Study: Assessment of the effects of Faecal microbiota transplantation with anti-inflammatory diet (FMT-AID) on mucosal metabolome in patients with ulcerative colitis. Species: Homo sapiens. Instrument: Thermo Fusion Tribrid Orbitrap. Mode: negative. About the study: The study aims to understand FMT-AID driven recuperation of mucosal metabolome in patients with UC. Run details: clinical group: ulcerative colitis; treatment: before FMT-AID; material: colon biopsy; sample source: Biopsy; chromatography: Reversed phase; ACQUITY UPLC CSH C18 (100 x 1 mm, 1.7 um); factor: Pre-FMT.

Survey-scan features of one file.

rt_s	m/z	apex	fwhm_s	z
244	251.938	8.4e3	16	-
244	414.044	7.9e3	11	-
246	218.049	8.6e4	9	-
246	411.189	6.3e4	12	1
246	127.015	3.4e4	412	-
246	412.257	2.5e4	12	-
246	189.067	2.0e4	14	-
246	373.100	1.9e4	7	-
246	565.102	1.7e4	7	-
246	633.087	1.6e4	41	-
246	140.072	1.5e4	7	-
246	101.941	1.3e4	77	-
246	202.072	1.1e4	25	-
246	215.140	9.8e3	11	-
246	261.978	9.5e3	14	-
246	173.009	8.1e3	13	-
246	137.035	7.9e3	22	-
246	143.934	7.6e3	36	-
248	497.114	9.9e4	9	-
248	251.079	6.9e4	9	-
248	300.120	3.5e4	9	-
248	207.078	3.3e4	9	-
248	465.103	2.9e4	7	-
248	266.090	2.9e4	11	-
248	180.053	2.8e4	11	-
248	190.051	1.9e4	7	-
248	492.122	1.8e4	7	-
248	275.065	1.7e4	7	-
248	527.094	1.5e4	7	-
248	291.884	1.2e4	18	-
248	384.033	1.0e4	48	-
248	418.980	9.1e3	16	-
248	343.048	9.0e3	11	-
248	472.253	9.0e3	11	-
248	280.938	8.8e3	41	-
248	369.131	8.4e3	16	-
248	227.894	8.4e3	18	-
248	164.895	7.1e3	7	-
248	325.901	6.6e3	11	-
249	475.132	7.1e4	9	1
249	303.084	6.5e4	9	-
249	335.891	5.8e4	23	-
249	91.013	4.9e4	23	-
249	315.084	4.7e4	16	-
249	257.078	4.3e4	9	-
249	320.073	2.6e4	9	-
249	295.094	1.9e4	7	-
249	366.022	1.6e4	36	-
249	355.235	1.6e4	11	-
249	293.055	1.5e4	9	-
249	465.174	1.4e4	14	-
249	325.862	1.4e4	20	-
249	396.054	1.4e4	7	-
249	404.015	1.3e4	16	-
249	142.925	1.3e4	174	-
249	351.132	1.2e4	22	-
249	226.928	1.0e4	149	-
249	328.904	1.0e4	14	-
249	143.935	9.5e3	101	-
249	226.966	9.1e3	16	-
249	252.904	9.0e3	20	-
249	332.074	8.5e3	20	-
249	434.072	8.3e3	27	-
249	150.026	8.2e3	18	-
249	259.934	7.2e3	16	-
249	154.996	6.6e3	14	-
249	356.831	6.6e3	13	-
249	148.939	6.4e3	13	-
251	231.045	7.6e4	7	-
251	161.936	4.6e4	172	-
251	591.180	2.8e4	9	-
251	371.901	2.2e4	20	-
251	229.874	1.8e4	18	-
251	116.930	1.4e4	16	-
251	440.889	1.2e4	16	-
251	446.906	1.1e4	14	-
251	410.032	1.1e4	14	-
251	283.914	9.4e3	11	-
251	241.892	8.7e3	14	-
251	385.874	8.5e3	16	-
251	359.871	7.4e3	13	-
251	506.247	7.4e3	9	-
251	135.902	7.1e3	11	-
251	172.061	6.4e3	9	-
253	378.919	2.7e4	18	-
253	365.884	2.2e4	20	-
253	112.999	2.0e4	57	-
253	275.880	1.5e4	20	-
253	175.061	1.4e4	29	-
253	328.045	1.2e4	16	-
253	304.526	1.2e4	20	-
253	299.054	1.1e4	41	-
253	369.861	1.0e4	13	-
253	208.934	9.4e3	32	-
253	112.972	7.9e3	14	-
253	150.980	7.5e3	46	-
253	389.069	6.5e3	16	-
255	159.939	9.3e4	176	-
255	169.014	4.5e4	68	-
255	331.163	4.1e4	16	1
